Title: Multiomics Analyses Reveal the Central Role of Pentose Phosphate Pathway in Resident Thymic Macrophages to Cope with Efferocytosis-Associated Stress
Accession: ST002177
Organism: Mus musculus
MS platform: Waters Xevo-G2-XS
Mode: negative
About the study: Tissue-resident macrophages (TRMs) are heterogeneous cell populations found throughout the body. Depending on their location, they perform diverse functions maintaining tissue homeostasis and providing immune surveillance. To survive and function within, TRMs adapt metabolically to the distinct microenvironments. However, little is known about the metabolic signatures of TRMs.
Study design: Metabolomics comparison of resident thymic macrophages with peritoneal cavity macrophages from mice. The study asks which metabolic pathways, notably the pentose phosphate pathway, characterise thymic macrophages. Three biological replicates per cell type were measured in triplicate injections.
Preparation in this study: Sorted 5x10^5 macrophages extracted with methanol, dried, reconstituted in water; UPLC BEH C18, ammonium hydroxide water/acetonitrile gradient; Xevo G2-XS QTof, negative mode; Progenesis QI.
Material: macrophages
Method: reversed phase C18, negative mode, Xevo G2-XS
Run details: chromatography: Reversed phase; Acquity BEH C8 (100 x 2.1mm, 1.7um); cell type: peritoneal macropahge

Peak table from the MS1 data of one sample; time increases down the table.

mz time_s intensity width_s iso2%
194.906 147 1.5e4 61 -
185.027 148 1.0e5 3 -
195.906 157 2.2e3 8 -
135.970 159 2.7e3 8 -
116.929 161 1.1e4 46 -
180.839 170 2.7e3 12 -
149.994 174 2.6e3 12 -
171.139 182 1.4e5 5 -
309.170 184 2.6e4 4 -
311.222 188 1.4e4 4 -
146.966 191 6.4e3 13 -
185.154 192 2.4e4 4 -
176.843 192 3.5e3 13 -
180.840 192 2.8e3 10 -
449.150 197 2.5e6 3 -
159.086 198 2.5e6 4 -
199.170 201 3.8e5 4 -
178.842 201 7.2e3 99 -
270.207 205 1.2e4 5 -
269.211 205 7.9e3 14 -
271.227 208 1.4e4 25 -
225.186 211 5.5e4 4 -
213.186 212 3.5e4 7 -
299.258 218 6.9e3 16 -
227.202 222 1.0e6 3 -
297.243 223 1.1e4 7 -
297.152 229 3.5e5 7 3
256.236 229 8.4e3 10 -
265.148 231 1.9e6 4 -
253.217 232 3.8e5 5 -
241.217 234 4.5e5 4 -
311.168 238 8.9e5 7 3
279.232 238 1.6e5 4 -
396.146 238 1.5e4 5 -
281.247 239 1.3e4 6 -
146.966 241 1.3e4 48 -
135.971 242 1.1e4 60 -
256.237 245 3.7e6 4 -
255.359 245 7.9e5 3 -
325.184 248 1.1e6 5 -
281.248 254 7.3e5 4 -
339.199 258 7.3e5 5 -
269.248 259 7.7e5 5 -
283.264 267 2.4e5 7 -
135.971 268 1.2e4 13 -
284.267 273 4.0e6 4 -
283.397 273 7.6e5 3 -
325.310 277 4.3e4 31 -
295.263 281 3.0e4 5 -
282.279 281 2.0e4 6 -
146.966 281 1.3e4 15 -
256.236 282 7.7e3 8 -
436.282 285 1.5e5 3 -
297.279 293 9.0e4 7 -
339.326 299 3.5e5 12 -
94.981 301 9.2e4 33 -
377.272 301 4.0e4 9 -
331.266 302 9.6e5 34 5
205.160 308 3.0e6 3 -
748.526 313 5.7e4 10 -
722.511 314 2.0e5 15 -
265.147 314 1.7e5 56 -
325.183 314 7.2e4 55 -
339.199 314 5.2e4 13 -
311.168 314 4.8e4 12 -
283.263 315 6.5e5 5 -
883.531 317 8.4e5 4 -
885.547 323 3.5e6 4 12
747.516 325 6.1e5 3 -
807.585 331 2.0e4 13 -
766.540 334 4.0e4 5 -
871.581 337 3.8e4 18 -
266.150 340 1.3e4 29 -
293.179 341 2.9e4 32 -
149.994 343 6.2e4 45 -
821.499 343 1.1e4 5 -
158.912 350 7.6e3 13 -
135.971 351 1.2e5 59 -
146.966 354 7.6e3 10 -
311.168 355 3.9e4 40 -
339.199 355 3.2e4 33 -
297.152 355 7.3e3 10 -
178.842 359 2.2e4 31 -
118.924 359 1.6e4 35 -
176.843 359 1.3e4 26 -
180.840 359 8.3e3 14 -
116.929 370 1.0e4 32 -
844.642 374 8.7e5 3 -
753.547 374 1.6e5 3 -
797.592 374 9.1e4 3 -
146.966 380 2.0e4 22 -
253.216 384 1.1e4 4 -
241.216 384 4.8e3 4 -
194.905 385 2.6e3 4 -
180.839 390 2.9e3 56 -
118.009 395 3.5e3 27 -
96.977 408 2.2e3 68 -
232.935 410 4.2e3 93 -
254.919 416 2.7e3 70 -
194.952 420 3.2e3 44 -
